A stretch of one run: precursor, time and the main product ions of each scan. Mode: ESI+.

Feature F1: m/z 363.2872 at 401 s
m/z,relative abundance
117.0698,69
129.0589,44
143.0847,44
151.1457,48
157.1010,69
159.1164,49
160.1161,107
165.1257,45
175.1429,62
183.1173,44
204.1110,67
209.0906,45
217.0492,60
231.0662,44
235.1189,58
245.2090,62
305.1303,66
313.0617,46
318.0317,45
344.3496,60
363.2867,999

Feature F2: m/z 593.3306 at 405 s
m/z,relative abundance
118.0824,19
121.1000,19
142.9501,18
161.0980,18
163.1205,18
166.0878,23
174.1060,23
175.1113,26
203.1836,18
241.1412,33
276.1600,23
312.2704,19
313.1612,19
319.2223,19
413.2647,32
474.2967,21
533.3157,35
535.2491,19
591.3423,21
591.4039,28
591.4470,21
593.3299,999

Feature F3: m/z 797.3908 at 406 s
m/z,relative abundance
131.0844,232
145.1012,151
155.0683,157
187.1086,110
198.1093,98
215.1033,177
215.1468,99
243.1374,999
244.1397,231
261.1476,188
285.1465,102
303.1616,509
304.1633,165
321.1685,310
363.1794,164
381.1902,99
467.2616,97
543.2457,103
737.3633,247
738.3684,107
795.4825,118
797.3946,744

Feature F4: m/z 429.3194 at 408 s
m/z,relative abundance
107.0842,60
108.0802,39
130.1202,43
135.1131,47
139.0728,38
152.0177,41
159.1165,79
172.1226,41
173.0972,101
181.0975,45
191.1702,42
197.1322,45
211.1116,54
213.1312,38
214.1767,50
241.1929,44
247.1473,55
253.1646,35
263.0489,53
267.1737,38
393.3076,67
429.3164,999

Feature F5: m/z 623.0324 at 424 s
m/z,relative abundance
289.9440,53
290.9274,39
291.9398,43
329.9574,40
331.9540,116
351.9592,91
353.9562,41
373.9669,38
393.9698,227
395.9655,43
413.9779,131
415.9723,124
455.9871,194
457.9846,61
475.9936,233
477.9895,389
478.9879,42
540.0068,999
541.0085,97
558.0172,297
559.0178,46
623.0330,994

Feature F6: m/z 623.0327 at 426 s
m/z,relative abundance
125.9923,42
287.9481,46
289.9432,71
291.9386,49
331.9526,110
351.9599,79
373.9626,41
391.9794,39
393.9715,175
413.9768,142
415.9729,143
416.9616,38
455.9862,197
457.9858,80
475.9948,190
477.9905,338
478.9886,65
540.0069,999
541.0085,114
558.0168,308
559.0186,44
623.0320,982

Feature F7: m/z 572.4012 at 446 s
m/z,relative abundance
117.0898,273
157.1205,126
175.1338,442
215.1657,167
233.1732,278
234.1810,112
255.1550,135
266.1374,289
291.1581,159
313.2022,265
331.2037,368
371.2334,378
389.2500,999
390.2531,341
447.2964,625
500.3054,135
503.3149,123
505.3289,567
506.3448,246
561.3581,112
563.3735,410
570.3859,200

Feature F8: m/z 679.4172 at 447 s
m/z,relative abundance
147.1180,8
151.0390,9
163.1131,10
184.0724,40
205.1279,11
219.1705,8
233.1504,9
247.1311,17
267.1258,10
268.1230,8
281.1445,8
323.1824,18
324.1902,17
325.1859,12
379.2464,9
401.2274,12
436.2030,8
529.3073,12
559.3306,13
622.3579,9
677.3902,8
679.4166,999

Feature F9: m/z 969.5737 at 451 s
m/z,relative abundance
110.0748,38
138.1387,37
148.1189,47
179.0673,36
276.2105,72
301.0826,71
313.2737,42
457.3080,50
469.3310,55
478.2225,37
487.3559,38
509.3150,42
509.3523,70
522.3422,37
523.3305,51
642.4233,42
659.3644,50
713.3294,52
714.3445,49
807.5433,49
967.5600,57
969.5773,999

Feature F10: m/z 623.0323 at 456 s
m/z,relative abundance
269.9378,41
289.9447,52
291.9381,47
329.9575,51
331.9549,127
349.9638,44
351.9624,82
353.9560,49
393.9730,187
395.9673,42
413.9753,130
415.9734,152
455.9869,187
457.9827,63
475.9937,188
477.9893,365
478.9909,44
540.0048,908
541.0097,102
558.0161,311
559.0153,51
623.0314,999

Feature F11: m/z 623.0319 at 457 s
m/z,relative abundance
269.9359,42
287.9469,47
289.9439,69
291.9373,47
329.9590,41
331.9536,129
333.9478,44
351.9586,93
373.9618,42
393.9695,213
395.9647,44
413.9760,139
415.9727,141
455.9862,192
457.9819,60
475.9933,249
477.9889,412
478.9857,42
540.0054,999
541.0080,121
558.0144,330
623.0306,850

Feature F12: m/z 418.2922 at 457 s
m/z,relative abundance
97.0652,26
125.0570,36
128.0633,26
135.1190,36
143.0839,50
151.0776,31
157.1063,36
163.0712,25
173.1293,25
188.1105,28
215.1022,27
216.1030,35
223.1057,25
232.1776,30
234.1169,39
237.1637,28
247.0943,28
304.1486,83
306.1669,195
307.1680,45
362.2240,25
418.2898,999

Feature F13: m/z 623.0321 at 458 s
m/z,relative abundance
289.9408,47
291.9391,37
329.9558,38
331.9535,115
351.9574,95
353.9571,46
373.9615,36
393.9709,238
395.9633,38
413.9759,156
415.9710,139
455.9867,227
457.9834,51
475.9926,215
477.9883,397
478.9897,44
540.0046,999
541.0095,126
558.0154,343
559.0246,41
621.2720,75
623.0305,884

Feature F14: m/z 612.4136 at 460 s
m/z,relative abundance
117.0951,106
161.0961,97
175.1383,122
211.1329,100
233.1779,165
249.1111,107
283.1147,119
313.1961,204
336.1451,103
355.0650,168
389.2535,323
390.2497,150
429.2840,134
447.2888,408
448.2949,132
505.3305,266
539.2429,286
561.3611,138
609.2590,482
610.2614,177
610.4407,159
612.4127,999

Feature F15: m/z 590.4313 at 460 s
m/z,relative abundance
108.0842,44
115.0737,47
117.0916,94
157.1221,49
175.1334,123
217.1215,39
235.1265,40
278.1393,45
281.1382,184
282.1398,48
411.3569,104
413.3762,44
447.2223,40
460.2105,42
530.3412,50
531.3373,41
533.2535,999
534.2591,197
565.2737,61
587.4252,90
588.3514,107
588.4186,47

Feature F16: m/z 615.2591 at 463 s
m/z,relative abundance
95.0874,45
133.0988,34
165.1269,43
183.0627,37
187.1460,39
199.1419,41
200.0936,35
210.0780,73
228.0867,61
270.0953,102
288.1107,35
294.1357,35
312.2238,54
443.2845,40
510.2051,70
539.2397,999
540.2463,451
541.2457,74
555.2264,39
613.3677,40
613.4340,34
615.2586,39

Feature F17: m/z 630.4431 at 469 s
m/z,relative abundance
117.0903,427
145.1051,160
157.1236,143
175.1329,353
233.1738,574
242.1000,375
308.1578,230
313.1917,166
331.2067,365
335.2195,365
371.2428,355
389.2501,999
390.2498,255
447.2923,984
460.2758,153
503.3166,149
505.3380,569
563.3836,566
564.3781,184
572.3870,204
621.4162,238
630.4405,163

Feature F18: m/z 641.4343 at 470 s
m/z,relative abundance
117.0928,187
175.1347,124
233.1792,128
251.1400,91
255.1530,119
311.1658,150
313.1984,186
331.2070,90
363.2611,142
371.2354,91
381.2736,82
382.2817,87
389.2511,373
423.2850,165
447.2970,278
448.3003,80
503.3153,78
505.3393,304
506.3380,150
553.4203,94
563.3832,235
641.4368,999

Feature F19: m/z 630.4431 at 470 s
m/z,relative abundance
117.0906,431
157.1187,350
175.1320,619
197.1157,212
233.1767,429
262.1424,178
308.1510,244
313.1954,506
331.2105,191
335.2504,168
389.2526,984
445.2748,163
447.2892,999
448.3005,367
505.3365,646
521.3924,186
561.3674,171
563.3787,411
572.3835,173
621.4216,562
628.4320,211
630.4502,238

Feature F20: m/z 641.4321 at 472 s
m/z,relative abundance
117.0923,156
159.1187,108
175.1323,145
207.1367,202
233.1766,172
283.1199,108
332.2896,156
371.2416,111
389.2518,182
429.2791,136
447.2879,265
465.2333,115
505.3278,129
535.2708,151
552.2699,197
561.2507,110
595.3032,180
621.2695,267
622.2722,110
639.2836,999
639.4216,109
641.4341,711

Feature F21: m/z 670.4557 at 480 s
m/z,relative abundance
115.0749,164
117.0839,118
123.1167,136
175.1345,387
233.1764,360
313.1980,123
319.2934,160
331.2044,171
336.3219,121
387.2353,163
389.2491,709
447.2921,593
448.2948,142
452.2904,114
503.3161,136
505.3308,580
563.3787,209
568.4370,149
622.0241,402
623.0294,155
667.4821,110
670.4560,999

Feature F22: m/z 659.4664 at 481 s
m/z,relative abundance
117.0911,542
157.1174,219
175.1339,454
186.1236,196
197.1161,221
215.1635,155
233.1772,395
255.1560,189
313.1970,275
313.2726,154
331.2055,377
371.2372,195
389.2477,775
447.2912,999
448.3026,198
503.3167,165
505.3306,865
506.3366,270
515.2276,218
563.3763,376
621.4285,170
657.4771,462

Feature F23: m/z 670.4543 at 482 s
m/z,relative abundance
117.0906,158
175.1324,282
182.0822,129
186.1218,160
221.1176,124
233.1724,239
311.1576,126
313.1947,147
331.2091,243
340.1762,154
354.2272,252
389.2458,353
414.2478,164
447.2882,344
456.2937,121
505.3326,340
563.3748,243
568.4202,903
569.4227,338
621.4191,292
622.0258,535
670.4511,999

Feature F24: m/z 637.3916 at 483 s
m/z,relative abundance
116.0633,56
161.0964,64
189.0896,79
193.0954,62
199.1438,69
205.0836,61
209.0809,277
210.0761,66
211.0982,999
212.0983,190
251.0954,301
260.1229,68
269.1032,61
271.1162,101
325.1594,76
366.2203,58
423.2848,73
465.2491,131
525.2677,114
576.3793,82
635.3779,249
637.3986,282

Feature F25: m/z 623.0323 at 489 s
m/z,relative abundance
269.9402,53
289.9439,77
290.9275,59
329.9558,40
331.9537,118
333.9471,50
349.9676,46
351.9608,96
353.9556,65
373.9649,42
393.9716,272
413.9763,135
415.9750,131
455.9866,181
457.9831,85
475.9931,207
477.9898,463
540.0056,999
541.0102,106
558.0176,317
559.0155,43
623.0301,928

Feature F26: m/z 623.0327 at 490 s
m/z,relative abundance
289.9415,48
291.9395,47
309.9510,41
331.9540,147
349.9656,40
351.9592,92
353.9562,67
373.9632,57
393.9715,191
395.9680,38
413.9768,124
415.9716,127
455.9878,153
457.9816,66
475.9938,233
477.9900,395
478.9819,54
540.0060,999
541.0059,158
558.0161,313
559.0166,46
623.0305,994

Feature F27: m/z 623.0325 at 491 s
m/z,relative abundance
287.9463,42
289.9449,62
290.9247,34
331.9535,111
351.9623,112
352.9498,35
353.9537,34
373.9664,37
393.9724,225
395.9666,36
413.9780,175
415.9725,160
455.9881,229
457.9850,77
475.9937,254
477.9894,411
478.9903,42
540.0074,999
541.0104,113
558.0162,295
559.0222,41
623.0326,966

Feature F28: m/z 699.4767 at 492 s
m/z,relative abundance
157.1222,228
175.1342,374
176.1358,151
233.1732,350
255.1572,231
293.1354,162
311.1496,318
331.2066,268
368.2071,223
371.2413,185
389.2483,532
391.1077,152
442.2786,191
447.2895,740
448.2939,170
505.3339,437
563.3696,246
564.3809,160
621.4152,499
622.4107,165
679.4615,334
699.4738,999

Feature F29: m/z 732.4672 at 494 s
m/z,relative abundance
233.1510,51
260.1648,160
261.1506,52
279.1578,34
288.1578,98
289.1633,33
306.1689,550
307.1698,73
324.1802,94
500.2958,68
560.3202,101
561.3226,34
612.4216,38
613.4318,35
620.3400,93
621.3461,34
671.4560,35
672.4458,292
673.4433,106
674.4490,33
730.4485,44
732.4653,999

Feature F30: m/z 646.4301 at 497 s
m/z,relative abundance
161.0942,113
165.0881,88
205.0860,164
207.1451,83
208.1371,84
223.0956,675
234.1498,227
235.1498,90
262.1465,145
278.1409,211
280.1562,327
472.2581,136
474.2808,199
475.2792,89
532.2821,139
534.3049,179
584.3885,251
586.4088,341
587.4092,123
644.4104,493
644.4681,119
646.4344,999

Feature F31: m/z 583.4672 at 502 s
m/z,relative abundance
131.0870,63
145.1001,173
147.1137,137
163.1134,127
180.1400,64
181.1261,64
183.1135,62
190.1218,241
208.1357,211
209.1206,80
218.1180,153
236.1305,999
237.1316,170
238.1078,360
239.1113,74
252.1211,189
254.1370,631
255.1422,116
282.2846,76
299.2647,61
457.3712,82
583.4683,82

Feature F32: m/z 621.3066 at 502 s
m/z,relative abundance
289.9458,33
331.9544,49
351.9648,35
353.9537,38
393.9713,121
413.9777,70
415.9725,73
455.9874,127
457.9845,41
460.2255,31
461.2319,35
475.9951,125
477.9896,208
533.2563,38
540.0066,605
541.0072,69
558.0165,196
561.2855,377
562.2889,148
563.2912,33
593.2762,56
621.3064,999

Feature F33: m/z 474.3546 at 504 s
m/z,relative abundance
119.0878,17
135.1154,15
149.0314,12
173.0820,11
175.1189,17
177.0934,11
177.1276,13
181.0846,11
183.0636,23
183.1183,12
187.0704,19
188.0804,13
212.1156,11
215.0687,15
232.0957,14
250.1065,69
251.1074,35
345.2855,10
362.2306,332
363.2317,103
364.2417,13
474.3564,999

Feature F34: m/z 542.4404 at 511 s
m/z,relative abundance
97.0643,60
111.0446,72
112.0766,260
123.0471,62
128.0681,121
140.0696,800
141.0563,215
151.0831,60
158.0819,999
163.1462,59
176.0925,261
179.0746,82
209.1153,110
210.1194,77
217.1556,148
237.1122,272
256.2603,92
311.2954,60
506.4212,61
524.4268,379
525.4352,110
542.4396,476

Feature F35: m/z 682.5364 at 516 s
m/z,relative abundance
223.1441,859
224.1464,168
251.1412,192
269.1490,682
307.2015,147
311.1596,309
335.1986,275
353.2068,590
354.2154,165
363.2632,288
381.2719,683
382.2778,151
423.2858,512
441.2949,177
465.3313,745
466.3388,198
553.4171,185
577.4556,999
578.4607,429
637.4736,275
679.4305,231
680.4405,178

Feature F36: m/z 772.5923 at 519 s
m/z,relative abundance
184.0737,306
257.2252,120
260.1657,153
263.2354,205
264.2686,195
274.2541,144
280.2650,387
292.2633,999
293.2636,278
300.2874,164
310.2739,409
334.1651,696
335.1676,153
352.1774,149
364.3217,142
376.3237,140
392.3528,146
562.5197,145
574.5223,240
575.5206,142
592.5267,165
714.4931,229

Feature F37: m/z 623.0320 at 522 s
m/z,relative abundance
289.9442,62
291.9417,48
329.9597,49
331.9544,122
351.9593,89
353.9557,55
373.9637,44
393.9698,233
395.9690,48
413.9791,142
415.9722,131
455.9861,186
457.9809,47
475.9942,216
477.9900,349
478.9860,55
540.0059,999
541.0107,134
558.0161,297
623.0313,946

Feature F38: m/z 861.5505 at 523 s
m/z,relative abundance
149.0594,59
163.1116,80
219.1742,69
267.1235,56
415.1749,999
416.1772,244
471.2370,832
472.2408,205
527.2999,770
528.3045,223
529.3059,48
563.2281,178
564.2335,58
581.2371,127
583.3621,60
619.2908,143
620.2940,48
637.3009,52
675.3528,129
676.3566,58
731.4152,96
732.4186,47

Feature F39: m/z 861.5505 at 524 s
m/z,relative abundance
149.0604,59
163.1116,99
219.1733,67
267.1222,60
415.1751,999
416.1789,236
471.2382,775
472.2429,212
527.3003,778
528.3042,250
529.3077,51
563.2272,175
564.2302,71
581.2358,101
583.3606,57
619.2918,136
620.2916,57
637.3027,39
675.3535,117
676.3560,51
731.4141,91
732.4160,41

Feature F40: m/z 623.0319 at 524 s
m/z,relative abundance
247.9330,36
289.9419,64
290.9283,43
291.9406,43
331.9534,103
333.9497,36
351.9617,94
353.9563,69
373.9628,41
393.9714,201
413.9754,132
415.9751,134
455.9881,153
457.9846,85
475.9937,219
477.9903,364
478.9907,53
540.0068,967
541.0079,90
558.0162,348
623.0317,999

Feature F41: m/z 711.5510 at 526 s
m/z,relative abundance
210.0737,56
216.1344,45
217.1230,44
234.1466,73
244.1325,87
251.0901,79
262.1444,214
276.2678,133
277.2720,47
280.1523,106
288.1265,65
290.1372,195
306.1338,104
308.1488,999
309.1526,206
326.1598,111
364.2108,113
368.2041,66
382.2186,112
498.3459,49
610.4666,77
711.5448,51

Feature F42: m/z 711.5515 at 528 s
m/z,relative abundance
216.1369,95
244.1320,107
259.2418,70
262.1439,189
272.1321,46
272.2581,84
276.2679,788
277.2708,125
280.1547,90
288.1234,61
290.1387,160
294.2785,85
306.1358,69
308.1485,999
309.1535,197
326.1561,130
364.2096,118
368.2067,87
530.4944,78
532.5056,64
610.4675,80
711.5483,64

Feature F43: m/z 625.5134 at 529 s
m/z,relative abundance
190.1216,23
192.1388,28
220.0958,27
262.1088,56
264.1228,130
282.1349,38
331.9562,27
393.9728,45
413.9775,32
415.9720,23
455.9853,39
475.9961,30
477.9907,68
540.0074,162
541.0099,35
558.0194,50
622.0305,999
623.0329,352

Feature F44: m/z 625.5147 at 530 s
m/z,relative abundance
192.1380,32
264.1236,112
265.1280,26
282.1339,27
393.9707,40
413.9786,22
415.9736,21
455.9862,34
475.9956,27
477.9900,53
540.0074,157
541.0121,55
558.0147,44
622.0294,999
623.0329,328

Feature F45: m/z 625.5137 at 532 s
m/z,relative abundance
262.1084,31
264.1219,47
331.9542,29
393.9712,38
413.9770,31
415.9723,21
455.9860,28
457.9870,20
475.9944,40
477.9909,68
478.9943,20
540.0059,187
541.0061,47
558.0184,51
622.0287,999
623.0312,347

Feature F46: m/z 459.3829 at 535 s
m/z,relative abundance
149.0950,86
151.0717,77
161.0916,47
163.0743,45
165.0898,416
166.0936,51
171.1176,51
175.0763,121
177.0924,208
179.1073,56
188.0844,96
189.0919,232
189.1296,66
191.1054,161
202.0975,73
203.1070,999
204.1091,179
205.1221,137
217.1220,91
231.1400,79
235.1325,57
399.3626,62

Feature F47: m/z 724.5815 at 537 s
m/z,relative abundance
251.1374,82
279.1328,215
280.1366,61
290.1380,54
307.2032,81
335.1950,50
353.2046,209
391.2583,999
392.2598,249
409.2668,108
437.3350,108
465.3318,354
466.3326,107
483.3431,114
521.3923,191
522.3972,67
567.4001,71
595.4707,122
596.4772,77
679.5273,267
680.5318,116
681.5368,57

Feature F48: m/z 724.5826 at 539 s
m/z,relative abundance
203.1746,90
279.1307,224
297.1410,68
335.1939,252
353.2035,120
363.2705,59
391.2569,999
392.2612,299
393.2686,85
409.2674,146
410.2678,95
425.3698,122
437.3373,119
465.3275,210
483.3387,116
519.3614,65
521.3922,334
522.3983,191
567.3982,68
595.4653,245
679.5208,328
680.5187,150

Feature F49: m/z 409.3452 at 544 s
m/z,relative abundance
95.0859,100
107.0869,84
109.1054,124
121.1026,58
133.0965,94
135.1163,79
145.0956,59
149.1286,50
157.0998,58
159.1165,96
177.1626,100
187.1463,52
189.1553,60
190.1711,61
231.2087,59
243.2089,47
253.2026,50
271.2134,74
292.2155,45
297.2628,46
407.2051,58
409.3431,999

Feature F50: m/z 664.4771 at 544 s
m/z,relative abundance
216.1389,81
234.1471,98
278.1383,236
279.1478,64
306.1307,66
316.1924,62
324.1468,159
334.1972,95
336.2177,61
380.2066,168
396.2369,56
436.2754,72
440.2237,218
441.2253,83
492.3395,133
510.3383,90
550.3685,96
552.3544,687
553.3563,260
622.0278,89
662.4966,306
664.4772,999

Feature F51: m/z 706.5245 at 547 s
m/z,relative abundance
181.1233,68
251.0935,91
260.1286,123
262.1432,68
280.1507,74
288.1252,72
306.1331,234
307.1425,97
324.1479,157
352.1422,121
370.1449,107
418.2632,135
436.2697,126
438.2819,142
464.2650,123
482.2748,373
483.2780,88
550.3979,116
594.4014,649
595.4121,175
703.5059,100
706.5261,999

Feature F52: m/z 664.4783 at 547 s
m/z,relative abundance
260.1263,196
278.1389,173
288.1245,110
324.1401,146
336.2126,87
372.2473,96
380.2053,154
390.2569,85
436.2708,138
440.2271,170
492.3369,111
493.3247,96
506.3532,127
508.3510,120
508.3945,89
510.3467,87
552.3518,580
553.3599,182
604.4644,205
622.0288,154
662.4933,117
664.4792,999

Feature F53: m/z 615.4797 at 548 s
m/z,relative abundance
177.0881,999
178.0913,99
179.1035,25
191.1031,35
193.1191,472
194.1212,52
237.1430,21
265.1753,30
309.2032,150
337.2351,163
338.2358,38
469.3527,72
497.3806,21

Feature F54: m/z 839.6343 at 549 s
m/z,relative abundance
270.1494,95
281.1080,99
283.1199,83
288.1632,87
290.1757,80
316.1554,192
320.1471,91
323.1116,80
334.1657,180
338.1577,91
344.1497,266
360.1463,152
362.1596,999
363.1597,160
378.1536,153
380.1711,873
381.1783,212
400.2185,84
434.2222,82
436.2332,385
836.6030,76
839.6462,77

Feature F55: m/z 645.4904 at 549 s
m/z,relative abundance
177.0876,999
178.0912,83
188.1075,69
190.1224,276
193.1195,283
217.1218,62
245.1154,134
265.1790,239
276.1609,66
286.1431,470
304.1609,121
309.2047,73
322.1690,96
332.2252,117
337.2328,161
350.1650,63
360.2157,77
378.2267,386
406.2209,181
411.3582,81
469.3487,79
643.5086,154

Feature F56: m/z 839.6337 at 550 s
m/z,relative abundance
117.0906,126
270.1426,87
281.1007,176
290.1733,163
298.1455,92
299.1469,98
316.1531,220
323.1039,91
334.1644,166
338.1511,100
344.1480,181
360.1414,217
362.1564,999
363.1649,233
378.1545,167
380.1665,662
381.1683,143
422.2886,102
436.2311,362
454.2461,93
492.2836,86
839.6332,259

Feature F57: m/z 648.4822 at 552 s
m/z,relative abundance
176.1092,89
188.1064,111
190.1240,475
203.1081,86
226.1229,189
245.1190,254
263.1273,82
276.1595,154
286.1430,999
287.1399,115
304.1548,571
322.1638,561
332.2238,75
350.1590,140
360.2134,95
378.2274,555
379.2323,142
406.2227,184
434.2896,147
462.2808,102
490.3476,143
648.4824,262

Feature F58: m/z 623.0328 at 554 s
m/z,relative abundance
193.0504,67
211.0632,60
287.9456,96
289.9396,86
290.9342,70
329.9534,54
331.9508,130
351.9609,115
373.9653,53
391.9694,52
393.9677,227
413.9743,134
415.9729,177
455.9841,219
457.9848,63
475.9938,240
477.9896,428
540.0036,999
541.0047,147
558.0134,291
559.0233,54
623.0303,947

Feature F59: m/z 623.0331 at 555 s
m/z,relative abundance
288.9313,38
289.9424,79
290.9261,49
329.9612,45
331.9531,101
351.9613,78
352.9416,43
353.9580,64
393.9713,177
395.9695,50
413.9762,129
415.9760,177
455.9878,170
457.9816,66
475.9948,202
477.9909,466
478.9857,62
496.0052,43
540.0065,863
541.0078,142
558.0172,378
623.0330,999

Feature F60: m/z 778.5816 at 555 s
m/z,relative abundance
175.1432,8
184.0713,27
261.2193,10
335.2563,7
341.3051,7
345.2443,5
496.3243,17
497.3286,6
616.5389,5
778.5839,999

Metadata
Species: Atta texana
Instrument: maXis
Setting: fungus garden layer A
Material: fungus garden
Extract: dichloromethane-methanol (2:1)
Method: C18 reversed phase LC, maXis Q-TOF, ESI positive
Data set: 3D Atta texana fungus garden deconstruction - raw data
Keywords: Atta texana, Fungus-growing Atta texana
MassIVE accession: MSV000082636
